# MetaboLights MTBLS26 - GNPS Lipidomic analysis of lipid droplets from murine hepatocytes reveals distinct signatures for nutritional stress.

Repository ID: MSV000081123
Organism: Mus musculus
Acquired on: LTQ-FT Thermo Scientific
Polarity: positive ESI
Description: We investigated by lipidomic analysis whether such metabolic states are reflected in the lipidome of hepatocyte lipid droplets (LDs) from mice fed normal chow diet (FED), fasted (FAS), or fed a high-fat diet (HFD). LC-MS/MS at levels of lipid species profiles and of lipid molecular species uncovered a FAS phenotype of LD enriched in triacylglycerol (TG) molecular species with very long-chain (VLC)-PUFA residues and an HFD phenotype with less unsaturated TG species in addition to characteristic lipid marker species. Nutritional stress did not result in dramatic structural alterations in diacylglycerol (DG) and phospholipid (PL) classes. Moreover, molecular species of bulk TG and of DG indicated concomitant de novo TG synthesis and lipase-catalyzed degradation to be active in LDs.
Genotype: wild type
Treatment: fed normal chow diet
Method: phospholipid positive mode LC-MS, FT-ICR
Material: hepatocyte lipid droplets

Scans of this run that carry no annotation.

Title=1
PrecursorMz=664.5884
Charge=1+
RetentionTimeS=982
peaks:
m=309.345;h=38
m=341.250;h=57
m=365.340;h=32
m=367.216;h=40
m=551.375;h=48
m=552.279;h=250
m=601.449;h=113
m=607.292;h=152
m=608.228;h=1000
m=619.583;h=39
m=629.101;h=41
m=629.629;h=55
m=646.504;h=98
m=647.333;h=111

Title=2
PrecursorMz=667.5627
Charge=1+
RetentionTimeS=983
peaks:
m=311.270;h=1000
m=312.369;h=635
m=327.304;h=193
m=328.263;h=151
m=329.246;h=153
m=339.356;h=79
m=341.225;h=76
m=356.295;h=77
m=361.264;h=41
m=368.314;h=96
m=383.274;h=168
m=384.273;h=145
m=385.296;h=165
m=387.341;h=56
m=394.276;h=43
m=410.378;h=43
m=523.476;h=41
m=650.513;h=43

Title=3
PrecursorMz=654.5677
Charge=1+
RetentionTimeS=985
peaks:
m=264.309;h=92
m=328.369;h=209
m=355.260;h=1000
m=356.335;h=299
m=357.248;h=185
m=381.240;h=359
m=383.196;h=125
m=384.165;h=163
m=463.479;h=217
m=464.279;h=324
m=465.360;h=623
m=491.379;h=401
m=492.283;h=470
m=493.367;h=938
m=577.174;h=126
m=593.614;h=91
m=636.138;h=112
m=637.161;h=457

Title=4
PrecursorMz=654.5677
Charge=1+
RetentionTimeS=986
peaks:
m=211.158;h=58
m=264.077;h=48
m=311.236;h=65
m=327.238;h=183
m=354.836;h=94
m=355.425;h=525
m=356.397;h=400
m=357.224;h=175
m=381.148;h=130
m=383.133;h=85
m=463.780;h=70
m=464.416;h=445
m=465.260;h=1000
m=491.470;h=172
m=492.334;h=382
m=493.328;h=855
m=637.342;h=96
m=645.910;h=69

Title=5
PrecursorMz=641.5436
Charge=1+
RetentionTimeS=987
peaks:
m=303.195;h=304
m=305.268;h=76
m=337.204;h=253
m=339.364;h=252
m=341.181;h=194
m=342.374;h=86
m=359.106;h=1000
m=361.189;h=319
m=367.196;h=56
m=383.321;h=39
m=384.280;h=58
m=385.257;h=52
m=479.369;h=60
m=623.448;h=73

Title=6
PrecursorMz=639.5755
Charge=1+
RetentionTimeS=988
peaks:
m=313.260;h=208
m=327.149;h=518
m=335.212;h=74
m=342.274;h=38
m=383.163;h=1000
m=463.439;h=39
m=464.262;h=83
m=478.434;h=136

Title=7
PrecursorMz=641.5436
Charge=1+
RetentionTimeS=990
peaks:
m=303.207;h=280
m=305.236;h=54
m=337.221;h=253
m=339.213;h=230
m=341.331;h=122
m=342.211;h=61
m=359.143;h=1000
m=361.193;h=380
m=367.309;h=65
m=384.266;h=46
m=385.282;h=41
m=465.292;h=44
m=479.225;h=35

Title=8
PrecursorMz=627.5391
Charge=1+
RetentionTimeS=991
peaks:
m=327.194;h=167
m=328.179;h=150
m=465.342;h=471
m=466.293;h=1000
m=610.324;h=133

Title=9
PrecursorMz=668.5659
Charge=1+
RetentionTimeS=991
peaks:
m=283.284;h=713
m=294.367;h=85
m=311.248;h=980
m=312.197;h=1000
m=313.142;h=169
m=327.360;h=208
m=329.241;h=266
m=339.278;h=115
m=367.316;h=75
m=369.220;h=409
m=383.125;h=157
m=384.469;h=109
m=385.409;h=102
m=397.417;h=164
m=412.444;h=118
m=493.456;h=92
m=541.144;h=68
m=549.323;h=205

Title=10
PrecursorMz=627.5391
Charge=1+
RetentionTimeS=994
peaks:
m=327.199;h=242
m=328.224;h=134
m=465.337;h=745
m=466.343;h=1000
m=609.262;h=34
m=610.257;h=141

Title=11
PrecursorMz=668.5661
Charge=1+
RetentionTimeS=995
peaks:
m=279.312;h=56
m=283.280;h=197
m=311.327;h=1000
m=312.334;h=671
m=313.335;h=512
m=328.318;h=82
m=330.229;h=55
m=337.226;h=74
m=366.414;h=75
m=368.997;h=114
m=383.272;h=419
m=384.273;h=188
m=385.103;h=176
m=386.373;h=183
m=395.316;h=82
m=549.591;h=79
m=633.215;h=67
m=651.057;h=52

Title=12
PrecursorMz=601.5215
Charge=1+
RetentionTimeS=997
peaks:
m=245.246;h=61
m=247.239;h=31
m=263.173;h=101
m=265.179;h=102
m=319.218;h=136
m=327.214;h=300
m=328.204;h=213
m=337.174;h=41
m=339.237;h=102
m=439.327;h=564
m=440.309;h=1000
m=509.439;h=36
m=527.394;h=107
m=545.399;h=108
